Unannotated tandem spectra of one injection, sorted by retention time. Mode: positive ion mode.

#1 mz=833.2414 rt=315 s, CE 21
- 158.143/36
- 207.129/37
- 221.084/49
- 282.739/37
- 299.062/38
- 355.070/88
- 356.071/74
- 357.068/100
- 745.799/35

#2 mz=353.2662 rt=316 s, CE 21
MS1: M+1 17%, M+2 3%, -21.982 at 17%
- 203.085/1
- 353.266/100

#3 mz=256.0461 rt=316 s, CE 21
- 88.076/50
- 194.009/66
- 256.046/100

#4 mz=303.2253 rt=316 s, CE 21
- 77.003/15
- 102.128/100
- 151.852/16
- 159.018/17
- 166.061/16
- 178.059/17
- 237.133/26

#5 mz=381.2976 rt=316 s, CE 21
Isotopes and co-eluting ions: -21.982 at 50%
- 146.145/3
- 284.941/3
- 381.298/100

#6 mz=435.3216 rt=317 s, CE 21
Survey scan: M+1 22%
- 50.251/60
- 60.081/80
- 83.342/91
- 94.258/64
- 111.641/67
- 113.328/87
- 128.267/67
- 149.023/100
- 212.733/68
- 333.535/76
- 399.139/76

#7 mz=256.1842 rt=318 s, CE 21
- 194.009/10
- 203.085/12
- 256.184/100

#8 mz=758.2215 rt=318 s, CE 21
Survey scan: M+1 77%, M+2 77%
- 149.045/9
- 184.073/7
- 221.084/7
- 225.043/6
- 239.095/9
- 281.051/17
- 299.062/30
- 341.019/9
- 355.070/13
- 359.028/16
- 415.037/11
- 429.089/13
- 503.106/15
- 758.221/100

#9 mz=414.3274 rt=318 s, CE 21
- 203.085/1
- 301.142/1
- 302.144/2
- 414.327/100

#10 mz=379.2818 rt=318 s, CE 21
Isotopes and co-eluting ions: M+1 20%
- 61.922/4
- 64.894/3
- 71.042/3
- 109.032/3
- 117.016/3
- 203.085/14
- 379.282/100

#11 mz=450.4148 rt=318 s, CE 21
- 60.081/100
- 450.415/7

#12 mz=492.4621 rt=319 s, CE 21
- 85.101/4
- 102.128/100

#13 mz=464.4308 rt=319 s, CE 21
- 74.096/100
- 464.431/5

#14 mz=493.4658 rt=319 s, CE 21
- 102.128/100
- 103.131/23
- 158.964/6
- 203.085/7

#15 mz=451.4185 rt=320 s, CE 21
- 60.081/100
- 61.084/14
- 203.086/7
- 451.421/7

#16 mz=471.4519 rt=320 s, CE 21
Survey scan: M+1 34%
- 88.112/100
- 227.158/17
- 324.688/21
- 332.033/18

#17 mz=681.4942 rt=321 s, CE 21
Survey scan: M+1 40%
- 175.097/3
- 177.112/9
- 184.073/4
- 187.195/2
- 206.089/3
- 221.139/8
- 253.000/3
- 288.241/3
- 301.179/2
- 321.191/3
- 336.925/3
- 546.354/3
- 672.979/5
- 681.495/100

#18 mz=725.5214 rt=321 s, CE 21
- 165.038/9
- 479.017/9
- 494.367/9
- 510.213/10
- 725.523/100

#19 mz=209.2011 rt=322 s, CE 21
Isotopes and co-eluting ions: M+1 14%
- 127.123/1
- 149.023/5
- 167.034/1
- 203.085/2
- 209.201/100

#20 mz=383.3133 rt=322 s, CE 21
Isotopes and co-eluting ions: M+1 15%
- 55.376/1
- 144.013/1
- 203.085/6
- 383.313/100

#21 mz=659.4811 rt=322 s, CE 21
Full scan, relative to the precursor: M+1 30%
- 139.094/2
- 177.112/8
- 199.125/4
- 221.139/6
- 328.852/2
- 385.367/2
- 450.184/2
- 650.966/5
- 651.474/3
- 659.481/100

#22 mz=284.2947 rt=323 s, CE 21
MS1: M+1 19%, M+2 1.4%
- 203.086/1
- 284.295/100

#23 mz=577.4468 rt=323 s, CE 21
- 149.165/25
- 170.930/25
- 223.200/33
- 256.244/28
- 265.244/28
- 290.928/29
- 335.112/23
- 354.746/24
- 355.070/43
- 577.446/100

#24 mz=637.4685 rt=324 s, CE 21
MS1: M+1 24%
- 133.086/20
- 177.112/10
- 188.772/2
- 221.139/4
- 239.148/2
- 341.342/2
- 353.216/2
- 385.369/2
- 572.030/2
- 628.956/7
- 629.458/5
- 637.468/100

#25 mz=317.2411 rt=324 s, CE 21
- 89.930/20
- 100.117/21
- 102.128/100
- 155.889/20
- 167.077/21
- 299.161/29

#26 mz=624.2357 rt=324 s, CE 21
- 69.917/37
- 183.844/33
- 221.085/74
- 225.043/46
- 295.103/53
- 372.166/31
- 380.776/37
- 381.345/33
- 385.338/36
- 624.236/100

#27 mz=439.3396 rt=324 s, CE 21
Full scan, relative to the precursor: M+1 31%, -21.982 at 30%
- 203.085/2
- 439.339/100

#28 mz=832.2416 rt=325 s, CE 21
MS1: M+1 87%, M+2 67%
- 120.085/6
- 184.073/12
- 221.084/12
- 225.043/9
- 239.095/8
- 279.846/6
- 281.051/7
- 299.062/17
- 355.070/58
- 359.028/8
- 415.037/9
- 429.089/11
- 812.328/6
- 832.240/100

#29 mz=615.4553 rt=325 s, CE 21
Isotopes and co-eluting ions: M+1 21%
- 133.086/17
- 177.112/10
- 203.086/9
- 221.139/4
- 292.236/2
- 306.362/2
- 326.845/2
- 341.339/2
- 393.186/2
- 454.805/2
- 473.568/2
- 606.943/10
- 607.443/4
- 615.454/100

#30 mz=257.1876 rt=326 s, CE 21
- 256.263/5
- 257.049/1
- 257.188/9
- 257.267/100

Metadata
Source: Homo sapiens; human cytomegalovirus
Acquired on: Thermo Orbitrap Exploris 240
Time: 72 hours post infection
Dose: 100 ug/mL
Material: cultured primary fibroblast cells
Method: positive mode, reversed phase C18
Treatment: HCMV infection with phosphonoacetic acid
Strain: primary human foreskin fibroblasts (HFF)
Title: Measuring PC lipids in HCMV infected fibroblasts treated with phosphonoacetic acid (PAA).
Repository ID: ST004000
